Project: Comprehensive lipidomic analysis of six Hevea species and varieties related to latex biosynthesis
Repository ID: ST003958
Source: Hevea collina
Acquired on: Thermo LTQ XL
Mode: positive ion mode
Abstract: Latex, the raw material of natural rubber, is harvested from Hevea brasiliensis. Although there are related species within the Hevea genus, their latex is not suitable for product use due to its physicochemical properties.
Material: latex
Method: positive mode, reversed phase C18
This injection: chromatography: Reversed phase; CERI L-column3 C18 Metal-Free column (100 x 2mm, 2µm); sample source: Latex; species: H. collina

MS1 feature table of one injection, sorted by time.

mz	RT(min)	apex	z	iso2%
341.1	10.94	5.8e3	-	-
371.1	10.94	4.1e3	-	-
256.3	10.98	3.4e3	-	-
349.2	10.98	2.3e3	-	-
221.1	11.02	4.5e3	-	-
297.1	11.02	3.2e3	-	-
745.3	11.02	3.0e3	-	-
504.1	11.02	2.2e3	-	-
531.3	11.02	1.9e3	-	-
702.5	11.08	5.7e3	-	-
359.0	11.09	5.6e3	-	-
219.2	11.09	3.6e3	-	-
574.6	11.09	3.3e3	-	-
621.2	11.11	2.2e3	-	-
595.2	11.13	5.7e3	-	-
371.1	11.13	4.0e3	-	-
341.1	11.15	5.5e3	-	-
453.3	11.18	6.9e3	-	-
532.4	11.18	5.1e3	-	-
716.2	11.18	3.0e3	-	-
745.3	11.29	4.0e3	-	-
249.1	11.32	3.8e3	-	-
283.3	11.32	2.7e3	-	-
1506.7	11.33	8.1e3	1	-
349.2	11.33	3.0e3	-	-
203.1	11.33	2.5e3	-	-
698.2	11.33	2.3e3	-	-
767.3	11.33	1.9e3	-	-
281.1	11.35	4.8e3	-	-
519.2	11.35	2.6e3	-	-
497.2	11.39	5.3e3	-	-
341.1	11.41	5.1e3	-	-
1260.6	11.41	4.1e3	-	-
487.3	11.45	3.6e3	-	-
283.3	11.45	3.5e3	-	-
341.1	11.46	6.5e3	-	-
209.1	11.46	2.1e3	-	-
596.2	11.49	1.9e3	-	-
265.3	11.52	5.4e3	-	-
299.1	11.57	5.9e3	-	-
463.3	11.57	2.4e3	-	-
359.0	11.62	4.9e3	-	-
281.1	11.65	3.6e3	-	-
225.0	11.65	3.3e3	-	-
762.3	11.67	3.1e3	-	-
341.1	11.68	8.9e3	-	-
698.2	11.69	3.1e3	-	-
203.2	11.69	3.1e3	-	-
297.1	11.69	3.0e3	-	-
415.0	11.70	6.1e3	-	-
487.3	11.74	3.3e3	-	-
309.3	11.75	8.6e3	-	-
519.2	11.76	2.5e3	-	-
579.1	11.76	1.9e3	-	-
204.9	11.79	1.6e3	-	-
311.3	11.82	3.5e3	-	-
249.1	11.82	2.4e3	-	-
323.3	11.86	4.5e3	-	-
297.1	11.86	3.2e3	-	-
223.1	11.91	6.2e3	-	-
359.0	11.91	4.7e3	-	-
349.2	11.93	2.5e3	-	-
1303.3	11.93	1.9e3	-	-
445.1	11.94	2.9e3	-	-
341.1	11.98	6.9e3	-	-
371.1	11.99	6.5e3	-	-
790.4	11.99	3.6e3	-	-
519.2	12.02	2.6e3	-	-
299.1	12.05	5.6e3	-	-
554.6	12.05	4.1e3	-	-
359.0	12.06	4.7e3	-	-
401.1	12.06	3.5e3	-	-
209.1	12.07	2.3e3	-	-
295.1	12.07	1.8e3	-	-
281.1	12.09	3.5e3	-	-
382.0	12.09	1.8e3	-	-
225.0	12.10	2.2e3	-	-
791.2	12.12	3.3e3	-	-
219.2	12.12	3.0e3	-	-
794.5	12.15	3.9e3	-	-
737.2	12.16	3.2e3	-	-
415.0	12.19	5.2e3	-	-
772.5	12.19	4.6e3	-	-
762.3	12.19	3.5e3	-	-
356.1	12.19	3.1e3	-	-
487.3	12.21	3.2e3	-	-
1010.5	12.24	8.3e3	-	-
341.1	12.24	5.6e3	-	-
731.4	12.27	6.9e3	-	-
445.2	12.27	2.4e3	-	-
219.1	12.27	2.4e3	-	-
697.2	12.28	8.3e3	-	-
745.3	12.28	3.2e3	-	-
580.6	12.31	3.7e3	-	-
775.4	12.31	3.4e3	-	-
519.1	12.31	2.1e3	-	-
431.3	12.31	2.0e3	-	-
753.4	12.32	7.2e3	-	-
776.5	12.32	3.8e3	-	-
368.4	12.33	3.3e3	-	-
445.4	12.34	2.6e3	-	-
341.1	12.36	5.5e3	-	-
790.4	12.36	4.1e3	-	-
754.4	12.37	3.8e3	-	-
1303.2	12.41	2.0e3	-	-
580.6	12.44	2.9e3	-	-
485.4	12.45	4.1e3	-	-
698.2	12.48	4.6e3	-	-
737.2	12.48	3.3e3	-	-
807.2	12.48	1.8e3	-	-
1134.5	12.49	4.0e3	1	-
1135.0	12.54	3.8e3	-	-
532.4	12.54	3.0e3	-	-
341.1	12.58	6.0e3	-	-
371.1	12.61	7.9e3	-	-
687.2	12.61	3.8e3	-	-
297.1	12.61	3.3e3	-	-
401.1	12.64	3.9e3	-	-
219.2	12.65	3.6e3	-	-
621.2	12.66	2.4e3	-	-
223.1	12.68	6.9e3	-	-
762.4	12.68	3.9e3	-	-
415.1	12.68	3.2e3	-	-
480.5	12.68	1.6e3	-	-
341.1	12.69	5.8e3	-	-
503.1	12.69	4.5e3	-	-
205.2	12.69	2.0e3	-	-
584.5	12.77	5.8e3	-	-
639.2	12.77	2.4e3	-	-
532.4	12.78	3.4e3	-	-
415.1	12.78	3.3e3	-	-
341.1	12.81	5.8e3	-	-
1259.1	12.81	3.6e3	-	-
311.3	12.81	1.9e3	-	-
487.3	12.82	2.7e3	-	-
209.1	12.86	2.7e3	-	-
534.6	12.93	4.4e3	-	-
519.2	12.93	3.0e3	-	-
209.1	13.04	3.1e3	-	-
751.6	13.09	4.9e3	-	-
582.6	13.09	2.1e3	-	-
866.2	13.16	3.0e3	-	-
225.0	13.16	2.4e3	-	-
716.5	13.21	4.9e3	-	-
503.1	13.21	4.3e3	-	-
483.4	13.24	3.2e3	-	-
311.3	13.24	2.1e3	-	-
693.5	13.25	5.8e3	-	-
699.4	13.26	8.7e3	-	-
355.1	13.28	8.7e3	-	-
299.1	13.28	6.7e3	-	-
560.6	13.29	3.8e3	-	-
504.1	13.29	2.0e3	-	-
349.2	13.29	1.8e3	-	-
341.1	13.32	5.4e3	-	-
281.1	13.32	4.1e3	-	-
700.4	13.32	3.5e3	-	-
744.4	13.32	3.1e3	-	-
1129.9	13.33	6.0e3	-	-
639.2	13.33	2.8e3	-	-
227.1	13.33	1.8e3	-	-
1260.6	13.35	3.0e3	-	-
225.1	13.35	2.6e3	-	-
357.1	13.35	2.3e3	-	-
401.1	13.36	3.6e3	-	-
297.1	13.36	2.8e3	-	-
560.6	13.36	2.7e3	-	-
359.0	13.39	6.2e3	-	-
415.1	13.40	2.9e3	-	-
209.1	13.45	8.2e3	-	-
616.5	13.45	2.5e3	-	-
751.6	13.48	7.8e3	1	-
341.1	13.48	6.1e3	-	-
752.6	13.48	3.8e3	-	-
430.1	13.53	2.3e3	-	-
371.1	13.56	8.7e3	-	-
823.6	13.56	7.2e3	1	-
519.2	13.56	3.5e3	-	-
638.4	13.57	5.3e3	-	-
414.3	13.57	3.9e3	-	-
225.0	13.60	2.7e3	-	-
487.3	13.60	2.6e3	-	-
393.3	13.61	5.4e3	-	-
231.2	13.63	7.9e3	-	-
844.7	13.63	2.9e3	-	-
429.1	13.66	8.6e3	-	-
341.1	13.67	5.9e3	-	-
357.0	13.68	2.0e3	-	-
427.3	13.68	1.9e3	-	-
221.1	13.70	3.9e3	-	-
313.2	13.70	1.9e3	-	-
978.7	13.73	8.0e3	1	-
950.6	13.73	6.8e3	1	-
532.4	13.73	2.6e3	-	-
990.8	13.73	2.3e3	-	-
784.5	13.76	2.9e3	-	-
341.1	13.81	7.7e3	-	-
359.0	13.81	6.1e3	-	-
639.2	13.81	3.0e3	-	-
445.1	13.82	4.5e3	-	-
